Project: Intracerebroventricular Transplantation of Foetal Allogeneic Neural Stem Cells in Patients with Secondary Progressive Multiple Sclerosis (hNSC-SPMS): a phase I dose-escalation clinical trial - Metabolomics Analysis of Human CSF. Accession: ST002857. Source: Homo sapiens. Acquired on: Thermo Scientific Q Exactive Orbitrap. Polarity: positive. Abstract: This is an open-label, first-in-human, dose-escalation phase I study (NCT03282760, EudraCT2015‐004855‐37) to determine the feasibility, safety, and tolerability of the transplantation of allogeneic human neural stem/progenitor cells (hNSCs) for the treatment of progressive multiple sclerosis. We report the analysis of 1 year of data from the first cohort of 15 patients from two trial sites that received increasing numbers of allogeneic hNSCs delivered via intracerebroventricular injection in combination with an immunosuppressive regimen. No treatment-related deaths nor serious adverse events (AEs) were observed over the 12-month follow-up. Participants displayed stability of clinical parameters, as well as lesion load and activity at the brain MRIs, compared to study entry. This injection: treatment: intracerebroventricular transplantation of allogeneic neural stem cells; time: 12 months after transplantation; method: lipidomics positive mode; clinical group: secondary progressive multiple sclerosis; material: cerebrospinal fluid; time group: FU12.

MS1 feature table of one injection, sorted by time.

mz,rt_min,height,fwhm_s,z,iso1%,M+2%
570.1897,4.05,1.2e4,10,-,-,-
256.0461,4.05,1.2e4,17,-,-,-
323.1641,4.05,1.1e4,7,-,-,-
473.2896,4.07,2.7e4,74,-,-,-
200.0958,4.07,1.2e4,8,-,-,-
706.2102,4.07,1.2e4,12,-,-,-
720.4101,4.09,4.0e4,83,-,-,-
432.2466,4.09,2.6e4,69,-,-,-
340.3577,4.11,1.8e4,35,-,-,-
401.1958,4.13,1.7e4,52,-,-,-
209.1534,4.13,1.1e4,8,-,-,-
438.1414,4.16,1.6e4,8,-,-,-
478.1919,4.16,1.4e4,12,-,-,-
679.3670,4.18,1.5e4,27,-,-,-
142.1227,4.20,2.4e4,68,-,-,-
528.3229,4.22,2.0e4,34,-,-,-
283.0475,4.26,1.8e4,21,-,-,-
210.1488,4.29,1.6e4,29,-,-,-
341.1748,4.31,8.0e4,91,1,25,-
378.2179,4.31,7.0e4,85,-,-,-
486.2758,4.31,5.4e4,80,-,-,-
501.2332,4.31,4.5e4,48,-,-,-
203.0932,4.31,4.1e4,43,-,-,-
436.1447,4.31,3.5e4,52,-,-,-
201.0720,4.31,2.9e4,78,-,-,-
344.1040,4.31,1.8e4,31,-,-,-
279.2319,4.31,1.5e4,5,-,-,-
290.2690,4.33,4.0e4,113,-,-,-
437.1387,4.33,3.9e4,56,-,-,-
230.2479,4.33,3.9e4,119,-,-,-
238.1054,4.33,2.5e4,48,-,-,-
158.1540,4.33,2.0e4,66,-,-,-
504.2079,4.35,4.6e4,60,-,-,-
463.1629,4.35,3.5e4,52,-,-,-
170.1733,4.35,3.1e4,83,-,-,-
239.1008,4.35,2.7e4,33,-,-,-
497.1536,4.35,1.7e4,7,-,-,-
176.0231,4.35,1.6e4,25,-,-,-
556.4421,4.35,1.6e4,9,-,-,-
526.3165,4.37,2.2e5,85,-,-,-
264.1475,4.37,5.7e4,51,-,-,-
419.2264,4.37,4.8e4,86,-,-,-
413.2323,4.37,3.6e4,95,-,-,-
161.0960,4.37,3.2e4,102,-,-,-
257.1683,4.37,3.1e4,138,-,-,-
417.1303,4.37,2.1e4,27,-,-,-
288.2533,4.37,2.0e4,63,-,-,-
520.1854,4.37,1.9e4,43,-,-,-
467.1245,4.37,1.8e4,22,-,-,-
321.0802,4.37,1.8e4,20,-,-,-
342.3367,4.37,1.7e4,12,-,-,-
239.0757,4.37,1.7e4,16,-,-,-
210.1205,4.39,2.3e5,86,-,-,-
478.2807,4.39,6.1e4,85,1,30,-
220.1030,4.39,6.1e4,102,-,-,-
360.2077,4.39,5.9e4,95,-,-,-
263.1520,4.39,4.5e4,51,-,-,-
401.2322,4.39,2.9e4,76,-,-,-
450.2489,4.39,2.6e4,73,-,-,-
248.0348,4.39,2.6e4,68,-,-,-
570.4576,4.39,2.2e4,87,-,-,-
351.0014,4.39,2.1e4,20,-,-,-
399.1653,4.39,2.1e4,33,-,-,-
218.0100,4.39,2.1e4,43,-,-,-
343.2954,4.39,1.8e4,30,-,-,-
359.1857,4.39,1.7e4,51,-,-,-
614.4835,4.39,1.7e4,21,-,-,-
590.4269,4.39,1.7e4,13,-,-,-
155.1543,4.42,3.1e5,94,-,-,-
243.1190,4.42,6.4e4,48,-,-,-
441.1757,4.42,6.1e4,44,1,37,-
170.1652,4.42,2.2e4,85,-,-,-
512.4159,4.42,2.0e4,72,-,-,-
496.4207,4.42,1.9e4,63,-,-,-
237.0410,4.42,1.9e4,22,-,-,-
419.2069,4.42,1.8e4,64,-,-,-
224.0978,4.42,1.7e4,36,-,-,-
503.1078,4.42,1.6e4,20,-,-,-
128.1072,4.42,1.6e4,13,-,-,-
454.2362,4.42,1.5e4,50,-,-,-
430.2589,4.44,4.2e4,90,-,-,-
452.3947,4.44,2.0e4,25,-,-,-
288.0660,4.44,1.9e4,29,-,-,-
208.1333,4.44,1.7e4,18,-,-,-
245.1858,4.44,1.7e4,57,-,-,-
229.0019,4.44,1.4e4,12,-,-,-
210.1017,4.44,1.4e4,7,-,-,-
527.3198,4.46,7.8e4,82,-,-,-
642.3425,4.46,6.8e4,80,-,-,-
193.0066,4.46,4.2e4,35,-,-,-
525.1890,4.46,2.8e4,69,-,-,-
220.1394,4.46,2.4e4,42,-,-,-
346.1011,4.46,2.0e4,39,-,-,-
221.1346,4.46,1.9e4,34,-,-,-
794.4470,4.46,1.7e4,8,-,-,-
228.0197,4.48,4.9e4,87,-,-,-
278.1276,4.48,4.4e4,44,-,-,-
266.1195,4.48,3.2e4,44,-,-,-
417.1308,4.48,2.3e4,21,-,-,-
519.3435,4.48,1.7e4,48,-,-,-
482.4053,4.50,3.9e4,138,-,-,-
248.0507,4.50,2.4e4,52,-,-,-
517.2112,4.50,2.2e4,43,-,-,-
461.1829,4.50,2.2e4,23,-,-,-
479.1854,4.50,2.0e4,49,-,-,-
231.0684,4.50,1.7e4,21,-,-,-
135.0837,4.50,1.5e4,22,-,-,-
262.1500,4.52,2.9e5,53,-,-,-
437.2729,4.52,2.7e5,86,-,-,-
462.1609,4.52,1.0e5,55,-,-,-
167.1544,4.52,9.1e4,168,-,-,-
274.2741,4.52,6.7e4,98,-,-,-
225.1962,4.52,6.1e4,104,-,-,-
437.2375,4.52,4.0e4,69,-,-,-
526.4316,4.52,3.0e4,134,-,-,-
468.3897,4.52,2.2e4,85,-,-,-
762.4569,4.52,2.1e4,27,-,-,-
302.3053,4.52,2.0e4,68,-,-,-
169.1700,4.55,2.6e5,93,-,-,-
418.2224,4.55,1.7e5,87,-,-,-
461.2898,4.55,1.4e5,86,-,-,-
170.1540,4.55,4.2e4,100,-,-,-
184.1697,4.55,4.0e4,96,-,-,-
490.3163,4.55,3.7e4,85,-,-,-
156.1577,4.55,3.3e4,87,-,-,-
468.2651,4.55,2.8e4,69,-,-,-
265.1244,4.55,2.3e4,59,-,-,-
241.1733,4.55,2.2e4,66,-,-,-
244.1908,4.55,2.2e4,77,-,-,-
394.3463,4.55,2.0e4,30,-,-,-
424.3635,4.55,1.9e4,57,-,-,-
187.0564,4.55,1.7e4,18,-,-,-
130.1592,4.57,1.4e5,103,1,11,-
549.2348,4.57,2.6e4,39,-,-,-
552.2084,4.57,2.3e4,64,-,-,-
421.2501,4.57,1.8e4,14,-,-,-
141.1387,4.59,1.1e5,94,-,-,-
477.1890,4.59,4.4e4,70,-,-,-
502.2356,4.59,3.8e4,96,-,-,-
643.3461,4.59,3.0e4,78,-,-,-
694.9872,4.59,2.2e4,17,-,-,-
156.1384,4.59,2.0e4,63,-,-,-
721.4135,4.59,1.9e4,63,-,-,-
251.1641,4.61,2.9e5,94,-,-,-
538.3165,4.61,3.0e4,78,-,-,-
444.1504,4.61,2.9e4,36,-,-,-
467.2433,4.61,2.6e4,69,-,-,-
397.1418,4.61,2.6e4,68,-,-,-
284.1857,4.61,2.3e4,63,-,-,-
540.4470,4.61,1.7e4,16,-,-,-
290.0816,4.63,9.9e4,68,-,-,-
396.2286,4.63,8.7e4,83,-,-,-
438.2757,4.63,4.6e4,82,-,-,-
212.0373,4.63,3.0e4,31,-,-,-
387.1804,4.63,2.0e4,68,-,-,-
436.2336,4.65,1.6e5,82,-,-,-
467.2623,4.65,1.3e5,90,-,-,-
135.0805,4.65,1.2e5,91,-,-,-
271.0506,4.65,5.8e4,74,-,-,-
204.0198,4.65,4.4e4,77,-,-,-
710.9613,4.65,2.0e4,9,-,-,-
208.1334,4.65,1.6e4,8,-,-,-
226.1802,4.68,4.9e4,107,-,-,-
379.1304,4.68,1.9e4,23,-,-,-
415.1520,4.70,2.6e4,81,-,-,-
279.2319,4.70,1.5e4,9,-,-,-
247.0507,4.72,2.3e5,76,-,-,-
435.1422,4.72,1.0e5,63,-,-,-
678.3635,4.72,4.1e4,103,-,-,-
459.1864,4.74,1.5e5,47,1,38,-
209.2013,4.74,5.4e4,144,-,-,-
451.1195,4.74,3.1e4,48,-,-,-
457.1528,4.74,2.4e4,47,-,-,-
259.0967,4.74,2.4e4,99,-,-,-
221.1235,4.76,2.1e5,44,1,10,13
218.0701,4.76,1.5e5,38,-,-,-
237.1376,4.76,1.5e5,7,-,-,-
235.1220,4.76,1.5e5,7,-,-,-
279.1845,4.76,1.1e5,8,-,-,-
319.0554,4.76,9.9e4,5,-,-,-
146.1540,4.76,9.6e4,56,-,-,-
277.1689,4.76,9.4e4,7,-,-,-
247.1139,4.76,9.1e4,34,-,-,-
303.0779,4.76,9.1e4,5,-,-,-
475.1643,4.76,8.4e4,33,-,-,-
237.1011,4.76,7.2e4,8,-,-,-
345.0994,4.76,7.0e4,39,-,-,-
201.1085,4.76,4.7e4,7,-,-,-
256.1843,4.76,4.7e4,43,-,-,-
496.3404,4.76,4.4e4,7,-,-,-
236.0726,4.76,4.4e4,5,-,-,-
282.1226,4.76,4.1e4,7,-,-,-
266.1449,4.76,4.0e4,42,-,-,-
239.1260,4.76,3.9e4,34,-,-,-
348.0990,4.76,3.9e4,8,-,-,-
228.0828,4.76,2.8e4,27,-,-,-
187.0565,4.76,2.5e4,8,-,-,-
205.0671,4.76,2.4e4,64,-,-,-
474.2685,4.76,1.4e4,12,-,-,-
181.0286,4.78,2.7e5,5,-,-,-
